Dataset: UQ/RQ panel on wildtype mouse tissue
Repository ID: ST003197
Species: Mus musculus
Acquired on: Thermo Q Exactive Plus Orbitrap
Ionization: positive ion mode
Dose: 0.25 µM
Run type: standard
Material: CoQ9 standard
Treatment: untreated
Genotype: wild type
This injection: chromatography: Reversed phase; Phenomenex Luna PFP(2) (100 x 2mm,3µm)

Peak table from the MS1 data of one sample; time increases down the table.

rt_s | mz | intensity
271 | 732.540 | 2.6e4
271 | 793.558 | 2.4e4
271 | 959.748 | 2.4e4
271 | 809.551 | 2.3e4
271 | 639.402 | 2.3e4
271 | 969.739 | 2.3e4
271 | 790.579 | 2.2e4
271 | 853.718 | 2.2e4
271 | 803.598 | 2.1e4
271 | 861.625 | 1.9e4
271 | 682.477 | 1.8e4
271 | 823.578 | 1.6e4
272 | 757.602 | 3.6e4
272 | 695.450 | 3.5e4
272 | 691.496 | 2.9e4
272 | 945.724 | 2.7e4
272 | 688.517 | 2.7e4
272 | 700.571 | 2.6e4
272 | 954.765 | 2.6e4
272 | 958.746 | 2.3e4
272 | 751.665 | 2.3e4
272 | 820.716 | 2.2e4
272 | 964.754 | 1.8e4
272 | 862.741 | 3.5e4
272 | 811.565 | 3.4e4
272 | 880.641 | 2.7e4
272 | 693.465 | 2.4e4
272 | 718.634 | 2.2e4
272 | 762.564 | 1.9e4
272 | 767.529 | 1.6e4
273 | 878.748 | 2.9e4
273 | 996.797 | 2.5e4
273 | 687.561 | 2.1e4
273 | 686.189 | 2.0e4
273 | 633.513 | 1.6e4
274 | 818.675 | 2.3e4
274 | 622.582 | 2.0e4
274 | 730.247 | 2.7e4
274 | 776.661 | 2.6e4
274 | 731.248 | 2.5e4
274 | 715.600 | 2.0e4
274 | 810.708 | 1.7e4
275 | 834.731 | 3.2e4
275 | 674.606 | 2.7e4
275 | 844.709 | 2.4e4
275 | 801.617 | 2.2e4
275 | 633.436 | 2.1e4
275 | 694.635 | 1.9e4
275 | 714.581 | 1.8e4
275 | 696.466 | 1.7e4
275 | 724.511 | 2.8e4
275 | 901.650 | 2.2e4
276 | 978.788 | 3.1e4
276 | 772.605 | 2.8e4
276 | 626.590 | 2.0e4
276 | 653.472 | 1.6e4
277 | 759.572 | 3.0e4
277 | 624.602 | 3.0e4
277 | 947.678 | 2.8e4
277 | 605.536 | 2.5e4
277 | 806.697 | 2.5e4
277 | 691.505 | 2.0e4
277 | 832.620 | 1.8e4
277 | 780.673 | 1.6e4
277 | 631.472 | 3.2e4
277 | 645.442 | 3.0e4
277 | 675.501 | 3.0e4
277 | 683.429 | 2.9e4
277 | 850.732 | 2.8e4
277 | 969.724 | 2.8e4
277 | 771.618 | 2.8e4
277 | 948.716 | 2.8e4
277 | 967.718 | 2.7e4
277 | 830.647 | 2.4e4
277 | 860.741 | 2.3e4
277 | 975.762 | 2.1e4
277 | 639.423 | 2.1e4
277 | 826.687 | 1.9e4
277 | 972.737 | 1.8e4
277 | 779.687 | 1.7e4
277 | 698.774 | 1.7e4
277 | 726.592 | 1.6e4
278 | 624.609 | 2.9e4
278 | 664.603 | 2.0e4
278 | 650.622 | 1.9e4
279 | 864.749 | 3.9e4
279 | 947.690 | 3.4e4
279 | 874.776 | 2.6e4
279 | 790.673 | 2.4e4
279 | 666.638 | 2.2e4
279 | 714.596 | 2.1e4
279 | 864.734 | 3.8e4
279 | 955.734 | 2.8e4
279 | 721.645 | 2.7e4
279 | 689.612 | 2.5e4
279 | 719.541 | 2.3e4
279 | 661.441 | 1.9e4
279 | 727.604 | 1.7e4
279 | 748.669 | 1.7e4
280 | 880.740 | 3.1e4
280 | 843.685 | 2.6e4
280 | 728.614 | 2.4e4
280 | 705.508 | 1.8e4
280 | 797.564 | 4.0e4
280 | 952.707 | 3.8e4
280 | 629.472 | 3.8e4
280 | 840.692 | 3.3e4
280 | 760.569 | 3.1e4
280 | 965.724 | 3.0e4
280 | 769.610 | 2.9e4
280 | 631.627 | 2.8e4
280 | 630.778 | 2.5e4
280 | 693.459 | 2.4e4
280 | 617.501 | 2.3e4
280 | 946.735 | 2.2e4
280 | 971.736 | 2.2e4
280 | 603.454 | 1.8e4
280 | 805.570 | 1.8e4
280 | 689.506 | 1.8e4
280 | 964.741 | 1.8e4
280 | 646.760 | 1.7e4
280 | 700.411 | 1.7e4
280 | 747.655 | 1.6e4
281 | 957.710 | 3.4e4
281 | 629.566 | 3.2e4
281 | 825.590 | 3.1e4
281 | 815.656 | 3.0e4
281 | 859.681 | 3.0e4
281 | 735.531 | 2.5e4
281 | 945.201 | 2.2e4
281 | 757.596 | 2.1e4
281 | 982.799 | 1.8e4
281 | 639.407 | 1.7e4
281 | 805.701 | 1.7e4
282 | 980.806 | 3.5e4
282 | 836.723 | 3.5e4
282 | 796.543 | 3.5e4
282 | 777.570 | 3.2e4
282 | 789.604 | 2.8e4
282 | 953.734 | 4.0e4
282 | 773.446 | 3.9e4
282 | 902.698 | 2.6e4
282 | 645.459 | 2.6e4
282 | 781.578 | 2.5e4
282 | 606.398 | 2.2e4
282 | 966.743 | 1.9e4
283 | 801.603 | 3.6e4
283 | 605.412 | 3.4e4
283 | 952.719 | 3.3e4
283 | 817.469 | 3.2e4
283 | 810.566 | 3.2e4
283 | 781.597 | 2.9e4
283 | 769.389 | 2.9e4
283 | 614.811 | 2.7e4
283 | 864.648 | 2.6e4
283 | 601.612 | 2.6e4
283 | 985.745 | 2.6e4
283 | 756.348 | 2.4e4
283 | 757.345 | 2.0e4
283 | 973.735 | 2.0e4
283 | 717.539 | 1.8e4
283 | 815.644 | 3.7e4
283 | 681.287 | 3.5e4
283 | 811.346 | 3.5e4
283 | 757.472 | 3.5e4
283 | 685.678 | 3.2e4
283 | 901.667 | 2.9e4
283 | 707.487 | 2.9e4
283 | 681.677 | 2.7e4
283 | 780.555 | 2.7e4
283 | 694.486 | 2.4e4
283 | 747.536 | 2.4e4
283 | 841.518 | 2.3e4
283 | 855.333 | 2.3e4
283 | 630.477 | 1.9e4
283 | 605.610 | 1.8e4
283 | 812.359 | 1.7e4
284 | 955.716 | 3.7e4
284 | 959.704 | 3.3e4
284 | 789.592 | 3.2e4
284 | 962.739 | 3.1e4
284 | 948.730 | 3.0e4
284 | 797.636 | 3.0e4
284 | 749.536 | 2.8e4
284 | 662.452 | 2.7e4
284 | 970.730 | 2.5e4
284 | 714.445 | 2.4e4
284 | 845.622 | 2.4e4
284 | 978.763 | 2.4e4
284 | 651.450 | 2.2e4
284 | 850.374 | 2.1e4
284 | 742.474 | 2.0e4
284 | 604.444 | 1.7e4
285 | 777.557 | 3.0e4
285 | 699.400 | 2.7e4
285 | 761.569 | 3.1e4
285 | 954.731 | 3.1e4
285 | 963.722 | 3.1e4
285 | 965.709 | 3.1e4
285 | 630.782 | 2.9e4
285 | 637.537 | 2.8e4
285 | 755.570 | 2.6e4
285 | 705.511 | 2.5e4
285 | 659.513 | 2.5e4
285 | 968.714 | 2.4e4
285 | 960.722 | 2.2e4
285 | 603.444 | 2.0e4
286 | 760.205 | 2.7e4
286 | 659.614 | 3.1e4
286 | 777.571 | 2.9e4
286 | 635.451 | 2.3e4
286 | 818.719 | 2.2e4
286 | 613.483 | 2.1e4
286 | 630.483 | 1.9e4
287 | 850.742 | 3.2e4
287 | 624.609 | 2.9e4
287 | 856.668 | 2.9e4
287 | 874.772 | 2.4e4
287 | 825.569 | 2.3e4
287 | 618.629 | 2.3e4
287 | 695.581 | 1.8e4
287 | 830.644 | 1.7e4
288 | 716.655 | 3.0e4
288 | 797.659 | 2.4e4
288 | 789.609 | 2.3e4
288 | 704.415 | 2.6e4
288 | 774.564 | 2.5e4
288 | 688.532 | 2.2e4
288 | 686.545 | 1.7e4
289 | 971.735 | 2.1e4
289 | 834.736 | 1.8e4
289 | 608.579 | 1.6e4
290 | 677.473 | 3.7e4
290 | 703.538 | 1.9e4
290 | 692.659 | 1.9e4
290 | 604.607 | 3.9e4
290 | 649.450 | 3.9e4
290 | 890.787 | 3.4e4
290 | 806.725 | 2.9e4
290 | 618.622 | 2.7e4
290 | 814.649 | 2.6e4
290 | 853.718 | 2.3e4
290 | 828.625 | 2.3e4
290 | 876.777 | 2.0e4
290 | 758.570 | 1.9e4
290 | 860.733 | 1.8e4
290 | 834.603 | 1.7e4
291 | 848.748 | 4.0e4
291 | 671.467 | 3.9e4
291 | 651.554 | 3.1e4
291 | 797.569 | 2.8e4
291 | 950.677 | 2.6e4
291 | 959.714 | 2.4e4
291 | 952.708 | 2.4e4
291 | 683.425 | 2.4e4
291 | 825.590 | 2.4e4
291 | 609.594 | 2.2e4
291 | 963.727 | 2.1e4
291 | 815.642 | 2.1e4
291 | 640.591 | 1.8e4
291 | 774.450 | 1.7e4
291 | 854.606 | 1.7e4
291 | 953.727 | 3.8e4
291 | 619.529 | 3.4e4
291 | 976.759 | 2.3e4
291 | 950.691 | 2.3e4
291 | 954.749 | 2.3e4
292 | 769.591 | 2.7e4
292 | 771.594 | 2.1e4
292 | 732.540 | 1.9e4
293 | 842.699 | 4.0e4
293 | 730.663 | 2.9e4
293 | 890.642 | 2.4e4
293 | 827.602 | 2.3e4
293 | 864.766 | 1.9e4
293 | 796.659 | 1.7e4
293 | 847.616 | 2.1e4
293 | 636.640 | 2.0e4
294 | 811.572 | 3.4e4
294 | 733.540 | 2.3e4
294 | 847.629 | 2.1e4
294 | 829.619 | 1.9e4
294 | 948.688 | 1.9e4
294 | 788.599 | 3.7e4
294 | 670.417 | 3.6e4
294 | 762.694 | 3.0e4
294 | 614.798 | 2.5e4
294 | 853.604 | 2.4e4
294 | 804.714 | 2.4e4
294 | 759.569 | 2.3e4
294 | 668.628 | 1.8e4
294 | 880.646 | 1.8e4
294 | 703.542 | 1.8e4
295 | 762.686 | 2.7e4
296 | 820.744 | 2.1e4
296 | 635.460 | 1.7e4
297 | 633.540 | 2.0e4
298 | 766.525 | 3.3e4
298 | 930.679 | 2.0e4
298 | 901.696 | 3.6e4
298 | 945.722 | 3.6e4
298 | 890.666 | 3.4e4
298 | 675.491 | 3.1e4
298 | 827.591 | 3.1e4
298 | 665.569 | 3.0e4
298 | 952.723 | 2.7e4
298 | 718.661 | 2.5e4
298 | 747.547 | 2.5e4
298 | 802.597 | 2.4e4
298 | 809.571 | 2.2e4
298 | 853.719 | 2.0e4
298 | 636.625 | 1.7e4
298 | 790.585 | 1.7e4
298 | 643.451 | 1.6e4
299 | 645.453 | 3.9e4
299 | 879.646 | 3.9e4
299 | 858.668 | 3.9e4
299 | 704.412 | 3.8e4
299 | 839.679 | 3.8e4
299 | 961.715 | 3.1e4
299 | 723.504 | 2.6e4
299 | 759.559 | 2.6e4
299 | 688.529 | 2.4e4
299 | 674.498 | 2.4e4
299 | 660.496 | 2.3e4
299 | 693.473 | 2.2e4
299 | 731.482 | 2.0e4
299 | 850.743 | 2.0e4
299 | 795.560 | 1.8e4
299 | 834.741 | 1.8e4
299 | 768.115 | 1.7e4
299 | 819.596 | 3.9e4
299 | 874.771 | 3.9e4
299 | 775.573 | 3.8e4
299 | 879.740 | 3.6e4
299 | 840.686 | 3.6e4
299 | 957.709 | 3.4e4
299 | 862.773 | 3.4e4
299 | 810.567 | 3.3e4
299 | 900.669 | 3.2e4
299 | 770.610 | 3.2e4
299 | 788.587 | 3.1e4
299 | 796.643 | 2.9e4
299 | 834.759 | 2.8e4
299 | 963.714 | 2.7e4
299 | 878.766 | 2.7e4
299 | 877.734 | 2.7e4
299 | 721.496 | 2.4e4
299 | 812.622 | 2.4e4
299 | 757.587 | 2.4e4
299 | 796.541 | 2.1e4
299 | 972.738 | 2.1e4
299 | 743.574 | 2.0e4
299 | 627.469 | 2.0e4
299 | 744.579 | 1.9e4
299 | 838.621 | 1.9e4
299 | 836.591 | 1.9e4
299 | 816.654 | 1.9e4
299 | 617.506 | 1.8e4
299 | 643.366 | 1.7e4
299 | 749.543 | 1.7e4
299 | 648.755 | 1.6e4
301 | 610.390 | 3.2e4
301 | 630.785 | 1.7e4
301 | 797.640 | 3.0e4
301 | 609.978 | 2.6e4
301 | 825.674 | 2.5e4
301 | 638.216 | 2.1e4
301 | 748.550 | 2.1e4
301 | 767.542 | 1.9e4
302 | 616.180 | 2.6e4
302 | 876.778 | 1.9e4
302 | 699.502 | 1.7e4
302 | 826.661 | 1.7e4
302 | 682.488 | 3.4e4
302 | 876.786 | 2.7e4
302 | 837.574 | 2.2e4
302 | 668.627 | 2.1e4
302 | 786.580 | 2.1e4
302 | 731.589 | 1.6e4
303 | 621.544 | 3.7e4
303 | 772.607 | 1.8e4
304 | 771.622 | 2.6e4
304 | 902.703 | 2.5e4
304 | 693.468 | 2.5e4
304 | 761.574 | 2.4e4
304 | 792.688 | 2.1e4
304 | 661.445 | 2.0e4
304 | 899.738 | 3.7e4
304 | 916.675 | 3.5e4
304 | 809.584 | 2.1e4
304 | 828.625 | 2.0e4
304 | 851.603 | 1.9e4
304 | 968.713 | 1.9e4
304 | 834.223 | 1.8e4
304 | 707.480 | 1.8e4
304 | 803.593 | 1.6e4
305 | 944.726 | 2.9e4
305 | 732.678 | 2.0e4
305 | 880.760 | 1.8e4
